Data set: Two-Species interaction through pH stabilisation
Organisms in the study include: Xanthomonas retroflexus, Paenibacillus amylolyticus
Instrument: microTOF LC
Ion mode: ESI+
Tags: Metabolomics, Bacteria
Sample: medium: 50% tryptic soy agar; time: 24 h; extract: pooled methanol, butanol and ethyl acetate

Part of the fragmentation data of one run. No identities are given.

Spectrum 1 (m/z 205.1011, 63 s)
{"mz_values": [118.067,143.074,146.063,115.056,117.060,144.080,142.067,132.081,130.066,170.061,91.054,119.067,159.092,116.060,188.073,147.064,171.065,140.050,133.079,145.081],
 "intensity_values": [10000,6729,4526,3630,3430,2529,2319,2076,1975,1649,1033,843,800,696,646,437,436,431,352,312]}

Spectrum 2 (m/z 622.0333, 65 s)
{"mz_values": [622.031,540.006,475.992,393.974,477.992,413.977,558.015,455.988,331.957,415.975,391.976,351.965,291.947,541.007,289.948,329.966],
 "intensity_values": [10000,1599,567,558,553,381,381,283,262,251,166,152,151,147,145,127]}

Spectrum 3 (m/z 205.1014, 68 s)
{"mz_values": [118.066,143.074,146.061,115.056,117.060,144.081,130.066,142.067,132.082,170.062,91.053,159.093,188.072,119.069,147.065,116.059,155.062,131.071],
 "intensity_values": [10000,6094,3955,3667,3076,2954,2188,2083,1588,1393,1066,965,938,905,622,493,430,380]}

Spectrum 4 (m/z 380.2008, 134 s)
{"mz_values": [272.139,315.182,375.184,273.140,200.153,255.114,183.127,130.054,227.118,213.093,376.183,316.185,358.155,195.083,112.089,377.182,120.080,256.119,212.113],
 "intensity_values": [10000,4556,2849,1858,1742,1470,1337,1305,1080,933,768,666,596,556,547,437,412,354,344]}

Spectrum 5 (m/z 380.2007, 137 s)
{"mz_values": [272.139,315.182,375.183,273.140,255.112,227.118,316.184,213.089,200.151,130.051,376.186,183.138,195.077,155.086,127.087,377.185,358.156,136.078],
 "intensity_values": [10000,5747,3850,2311,2008,1940,1591,1431,1376,1241,1069,947,762,757,711,699,522,514]}

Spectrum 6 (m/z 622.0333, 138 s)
{"mz_values": [622.035,540.010,477.994,393.977,331.959,413.980,558.021,475.999,455.990,289.955,286.144,415.977,244.135,187.107,287.951,155.086,243.139,541.011,351.967,341.183,457.982,171.079],
 "intensity_values": [10000,1360,563,519,461,406,396,345,324,254,248,237,204,203,182,180,171,170,165,164,164,161]}

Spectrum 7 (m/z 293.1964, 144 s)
{"mz_values": [202.110,145.051,102.092,123.119,203.113,99.044,228.124,101.023,103.095,124.123,146.055],
 "intensity_values": [10000,4717,2449,1365,1066,812,770,411,399,359,309]}

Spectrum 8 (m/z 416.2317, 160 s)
{"mz_values": [202.110,216.126,145.052,159.068,203.113,416.228,228.128,217.131,242.141,115.041,123.119,99.044,102.092,160.067,101.023],
 "intensity_values": [10000,8789,3247,1388,952,903,883,775,745,705,703,575,429,392,303]}

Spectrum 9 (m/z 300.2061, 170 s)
{"mz_values": [202.110,145.052,216.128,102.092,203.114,159.066,99.045,123.117,228.128,115.038,217.134,193.144,128.108,95.083,242.147],
 "intensity_values": [10000,3804,3469,3301,1656,1458,1442,1284,732,583,521,470,407,372,345]}

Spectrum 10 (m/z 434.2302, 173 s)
{"mz_values": [263.141,110.073,202.110,129.103,226.123,176.119,118.071,251.154,337.154,217.133,318.178,123.119,244.130,166.065,102.091,120.082,207.151,198.029,234.134,221.140,264.147,392.769],
 "intensity_values": [10000,6543,4263,3975,2715,2534,2184,2085,2073,2069,1876,1785,1592,1522,1505,1505,1489,1469,1465,1427,1309,1185]}

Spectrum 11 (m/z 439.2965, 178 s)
{"mz_values": [229.158,326.210,183.151,211.147,230.159,327.212],
 "intensity_values": [10000,5693,2203,2028,1340,1182]}

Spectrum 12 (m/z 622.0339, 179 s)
{"mz_values": [622.031,540.009,477.989,558.019,475.991,393.973,289.942,455.986,415.979,290.932,351.965,331.956,287.952,171.078,413.975,229.152,269.941,391.980,541.013,245.936,129.105,373.967],
 "intensity_values": [10000,1416,762,524,495,447,327,314,308,288,275,271,252,220,217,215,199,175,173,171,157,156]}

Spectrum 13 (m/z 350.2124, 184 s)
{"mz_values": [202.110,216.126,145.051,143.095,159.067,123.119,245.151,228.126,99.044,115.041,203.115,324.219,217.132,102.092,227.143,156.103,120.078,242.142,130.066],
 "intensity_values": [10000,5098,4114,2284,1243,1082,1044,1019,992,992,909,837,685,673,547,535,483,457,452]}

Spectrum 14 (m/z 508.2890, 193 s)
{"mz_values": [229.158,244.167,337.226,136.078,217.137,155.084,365.220,230.158,183.151,249.163,233.131,252.139,120.082,261.124,338.230,240.175,127.090,390.184,226.155,137.079,304.693,366.222],
 "intensity_values": [10000,3884,3291,3140,2495,2479,2112,1864,1766,1458,1261,1256,785,742,737,724,686,679,651,566,519,474]}

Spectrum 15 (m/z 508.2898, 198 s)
{"mz_values": [337.226,244.168,155.083,217.136,365.221,252.136,183.151,136.077,233.130,261.127,240.174,226.158,120.081,245.141,147.113,338.230,484.295,366.223,218.141,399.200,302.159,304.696],
 "intensity_values": [10000,9150,7041,6421,5459,4666,4597,4124,3523,2122,1997,1951,1904,1827,1609,1499,1166,1083,1055,1004,1002,991]}

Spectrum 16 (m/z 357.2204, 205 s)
{"mz_values": [216.126,202.109,159.066,145.050,143.096,115.041,99.043,123.119,197.132,217.127,242.139,102.091,324.217,203.111,228.127,245.155],
 "intensity_values": [10000,6499,3435,2266,1378,1349,1206,840,782,687,684,671,671,630,535,407]}

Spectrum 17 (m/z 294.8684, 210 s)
{"mz_values": [202.109,145.051,216.126,99.044,102.091,203.113,159.067,123.119,115.042,227.143,228.127,143.091,245.152,162.078,284.191],
 "intensity_values": [10000,6055,4636,2434,2101,1532,1422,1321,1147,1007,1007,810,766,651,525]}

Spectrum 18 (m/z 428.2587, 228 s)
{"mz_values": [298.178,397.245,199.111,197.130,263.141,296.199,169.135,280.168,171.116,299.179,398.248,369.253,395.263,202.110,360.191,236.141,264.143,200.112,379.237,181.104,270.185,325.220],
 "intensity_values": [10000,6406,5708,4502,4226,4187,3330,2505,2419,1769,1628,1403,1064,1037,962,897,822,790,636,621,496,473]}

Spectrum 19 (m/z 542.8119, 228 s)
{"mz_values": [263.140,360.193,197.130,296.198,230.117,264.145,169.135,298.179,331.165,361.199,213.096,280.174,195.082,397.243,119.083,395.266,332.162,367.266,527.283,297.197,202.119,509.276],
 "intensity_values": [10000,4978,2876,2302,2229,1708,1273,1083,1057,810,612,582,578,556,479,475,457,455,430,425,417,402]}

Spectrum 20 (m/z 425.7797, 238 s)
{"mz_values": [202.110,284.689,285.186,184.136,145.051,245.152,203.114,284.189,324.219,228.127,143.093,123.119,384.739,367.261,243.142,297.695,385.247,285.689,327.232,227.141,325.230],
 "intensity_values": [10000,6367,3933,3662,1705,1555,1483,1448,1432,1304,1006,938,775,756,684,612,596,525,521,517,481]}

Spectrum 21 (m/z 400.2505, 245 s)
{"mz_values": [214.132,311.185,169.110,197.104,217.136,183.154,186.138],
 "intensity_values": [10000,5469,5356,4250,2776,1824,1768]}

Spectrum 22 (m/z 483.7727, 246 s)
{"mz_values": [263.141,296.199,197.131,169.135,360.193,395.266,310.141,381.215,409.209,264.142,393.249,140.071,292.132,297.203,294.179,367.274,268.203,410.214,396.271,198.134,266.116,185.095],
 "intensity_values": [10000,6431,5933,4875,4011,2617,2419,2098,1841,1648,1505,1348,1163,1059,971,873,678,676,616,600,596,571]}

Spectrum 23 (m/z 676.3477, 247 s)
{"mz_values": [263.142,226.158,217.134,245.130,376.175,389.221,326.174,264.147,209.092,120.080,181.102,166.090,129.103,373.220,229.105,201.110,197.130,489.235,473.228,358.160,361.223,169.139],
 "intensity_values": [10000,2942,1511,1366,1351,1234,1088,1021,994,959,766,725,637,585,547,512,491,450,436,415,409,406]}

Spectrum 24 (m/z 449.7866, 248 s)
{"mz_values": [430.256,214.132,413.230,431.259,197.107,169.112,155.084,311.186,183.150,441.227,142.099,112.089,414.236,294.159,231.173,157.110,217.134,186.138,127.089,216.136,245.131,278.163],
 "intensity_values": [10000,3074,2947,2700,1914,1627,1130,1060,1001,953,904,742,718,699,667,648,585,584,468,402,378,377]}

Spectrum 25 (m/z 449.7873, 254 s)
{"mz_values": [430.258,413.230,431.260,214.131,169.110,197.105,441.224,311.186,112.088,231.170,155.083,183.151,217.134,414.239,142.100,157.111,186.136,293.175,294.159,215.133,432.260,442.235],
 "intensity_values": [10000,3003,2737,2028,1986,1614,1263,1080,1013,868,839,783,779,668,626,552,526,495,401,393,370,362]}

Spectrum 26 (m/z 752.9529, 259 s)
{"mz_values": [360.194,263.141,361.198,264.144,308.200,211.146,195.114,183.153,537.306],
 "intensity_values": [10000,6118,2109,1053,536,431,375,344,324]}

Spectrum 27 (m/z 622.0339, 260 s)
{"mz_values": [622.031,540.005,477.992,475.995,393.974,455.988,331.957,558.016,351.961,413.974,415.975,289.946,541.003,269.942,457.979,247.931,287.954,309.958,212.917,290.930,263.137,311.948],
 "intensity_values": [10000,1759,609,506,479,413,402,378,376,368,286,244,219,197,190,184,166,156,149,146,143,142]}

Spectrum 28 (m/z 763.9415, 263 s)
{"mz_values": [360.195,263.142,361.198,211.146,707.896,707.405,308.202,183.151,264.143,126.056,362.203,195.116],
 "intensity_values": [10000,5522,2546,1506,933,881,847,781,746,639,497,460]}

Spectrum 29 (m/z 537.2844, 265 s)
{"mz_values": [263.140,226.157,217.136,240.138,129.104,169.135,389.196,120.081,245.131,326.177,136.077,264.149,258.151,197.133,355.198,371.196,213.127,361.211,209.099,215.125,376.172,342.181],
 "intensity_values": [10000,3899,3108,2893,2791,2151,1937,1880,1826,1560,1552,1486,1421,1272,1088,1018,1014,961,920,875,854,801]}

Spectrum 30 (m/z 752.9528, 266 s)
{"mz_values": [360.193,263.141,361.198,264.144,638.352,308.200,211.149,409.244],
 "intensity_values": [10000,4829,2151,835,440,387,373,327]}

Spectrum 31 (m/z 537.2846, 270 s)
{"mz_values": [263.141,226.157,217.135,129.103,240.137,389.203,169.136,197.130,326.175,245.130,120.082,136.075,264.148,371.188,115.090,258.144,261.112,241.127,215.124,233.108,213.125,376.178],
 "intensity_values": [10000,5186,2556,2144,2089,1625,1617,1560,1400,1234,1174,1115,1085,1059,978,842,805,792,739,667,656,644]}

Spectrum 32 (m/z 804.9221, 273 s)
{"mz_values": [263.139,226.158,169.134,437.203,264.141,338.137,389.190,409.208,342.241,197.130,258.147,240.136,326.175,217.132,245.132,129.106,183.151,211.145,633.321,360.192,410.218,341.184],
 "intensity_values": [10000,1973,1965,1938,1758,1731,1536,1404,1056,1049,1000,939,856,811,773,724,717,694,671,668,664,566]}

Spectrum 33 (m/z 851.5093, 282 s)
{"mz_values": [437.203,338.136,409.210,169.135,231.173,441.306,211.147,550.285,438.206,183.152,324.230,339.141,197.129,607.305,410.216,461.271,616.370,442.308,551.286,310.210,518.311,170.139],
 "intensity_values": [10000,6030,5781,5083,4172,3225,3110,3003,2228,2050,1696,1279,1255,1221,1137,880,836,826,759,750,657,624]}

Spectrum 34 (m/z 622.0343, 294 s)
{"mz_values": [622.030,540.006,477.988,558.013,393.973,455.987,475.993,373.966,331.955,415.971,290.931,269.935,351.967,411.990,245.940,349.958,289.950,189.087,125.989,413.974,311.943,329.964],
 "intensity_values": [10000,1754,632,523,475,434,282,265,239,219,199,195,190,173,160,155,149,139,137,133,128,126]}

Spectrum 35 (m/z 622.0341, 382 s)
{"mz_values": [622.031,540.008,393.970,477.991,475.998,558.019,331.958,415.977,351.961,455.990,413.976,269.943,541.008,333.955,287.952,311.955,329.966,290.933,391.979,289.951],
 "intensity_values": [10000,1559,602,587,459,419,341,332,300,297,268,232,213,160,159,158,150,142,136,133]}

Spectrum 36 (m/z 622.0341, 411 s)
{"mz_values": [622.031,540.007,558.018,475.995,477.991,393.971,331.958,413.977,289.943,455.985,415.977,351.970,269.942,541.009,311.951,329.962,125.993,290.933,373.969,478.981,287.947,349.965],
 "intensity_values": [10000,1877,588,567,562,464,397,331,293,283,243,201,184,182,158,157,147,137,136,136,132,124]}

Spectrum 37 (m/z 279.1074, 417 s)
{"mz_values": [167.088,178.080,195.082,177.073,223.077,165.072,152.063,179.084,205.073,194.075,168.089,166.079,196.088,176.064,153.065,224.085,105.035,206.076,233.061,180.086],
 "intensity_values": [10000,7700,6958,4861,2700,2507,2499,2463,2166,1643,1454,1342,1301,972,534,494,490,446,370,341]}

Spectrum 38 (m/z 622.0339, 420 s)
{"mz_values": [622.029,540.009,477.989,393.970,331.951,558.019,455.987,475.995,413.971,289.945,415.974,541.011,351.971,457.979,291.942,329.962],
 "intensity_values": [10000,1437,478,425,378,370,361,359,348,310,259,235,232,194,186,168]}

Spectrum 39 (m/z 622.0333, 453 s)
{"mz_values": [622.028,540.006,477.986,558.013,393.974,413.978,475.991,455.988,331.956,541.005,311.948,415.973,290.929,289.946,245.942,267.940,373.967,559.014,351.964,291.936,457.973,274.938],
 "intensity_values": [10000,1630,660,657,540,414,410,356,354,308,263,235,225,206,178,166,145,138,136,134,127,126]}

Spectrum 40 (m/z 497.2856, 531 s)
{"mz_values": [441.216,442.218,385.160,364.175,235.054],
 "intensity_values": [10000,2680,1180,858,775]}

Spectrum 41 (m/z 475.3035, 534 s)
{"mz_values": [307.113,251.049,363.174,308.116,364.178,252.053],
 "intensity_values": [10000,9556,7114,1605,1416,1193]}

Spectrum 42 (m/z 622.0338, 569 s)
{"mz_values": [622.030,540.006,393.967,477.987,558.015,455.988,475.992,415.972,413.976,541.009,331.957,124.088,289.943,311.947,287.954,290.935,349.964,227.926,329.960,353.959,395.968,274.938],
 "intensity_values": [10000,1641,556,543,486,444,338,284,251,224,210,205,183,167,157,151,142,141,140,137,135,132]}

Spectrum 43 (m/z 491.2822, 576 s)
{"mz_values": [362.190,306.127,418.252,363.190,250.065,323.094,267.027,379.153,419.251,307.129,474.315],
 "intensity_values": [10000,3384,2952,2025,1577,1378,1213,958,866,475,396]}

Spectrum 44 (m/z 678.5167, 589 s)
{"mz_values": [537.487,538.489,535.470,536.476,539.496,268.265,299.258,239.240,313.279,282.285,280.264],
 "intensity_values": [10000,3264,2781,1439,1243,1219,1087,772,665,499,450]}

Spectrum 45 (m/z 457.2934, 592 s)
{"mz_values": [401.226,345.163,402.230,289.101,346.167,403.227,290.107],
 "intensity_values": [10000,6416,2747,2139,1129,491,369]}

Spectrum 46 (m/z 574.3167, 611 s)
{"mz_values": [403.206,445.195,543.269,116.017,347.165,459.267,487.205,291.092,404.210,361.138,259.172,544.272,368.146,446.200,299.049,431.142,203.109,460.269,537.312,242.991,417.205,389.134],
 "intensity_values": [10000,7417,5542,4080,3799,3379,2603,2512,2382,2251,2208,2119,1803,1647,1541,1445,1282,1274,1260,1228,1228,1150]}

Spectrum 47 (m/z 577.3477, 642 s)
{"mz_values": [449.225,505.286,393.160,506.287,450.231,465.218,337.101,394.163,259.055,315.115],
 "intensity_values": [10000,8970,3696,2134,1472,1422,1233,565,529,518]}

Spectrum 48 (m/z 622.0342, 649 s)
{"mz_values": [622.029,540.006,477.989,558.014,331.957,475.991,393.969,455.990,351.961,413.975,415.975,269.942,289.944,290.926,309.949,505.282,541.014,353.955,349.957,274.937,395.970,247.941],
 "intensity_values": [10000,1555,589,561,411,364,362,316,309,297,273,179,166,162,153,151,142,139,130,123,122,106]}

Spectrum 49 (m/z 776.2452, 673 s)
{"mz_values": [355.072,299.065,359.032,356.073,223.066,285.013,281.054,357.070,341.021,225.048,429.090,371.105,267.004,360.032,300.066,297.086,361.029,301.062,415.038,224.068,286.014,373.090],
 "intensity_values": [10000,4211,4062,3352,2625,2290,1925,1821,1720,1681,1669,1589,1265,1083,980,936,682,648,584,580,548,543]}

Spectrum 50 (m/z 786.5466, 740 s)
{"mz_values": [124.088,551.326,495.265,607.390,123.093,552.329,125.085,439.202,496.265,608.391,663.452,122.098,664.463,383.140],
 "intensity_values": [10000,3140,3015,2330,1799,1312,1139,1021,1006,916,704,359,357,345]}
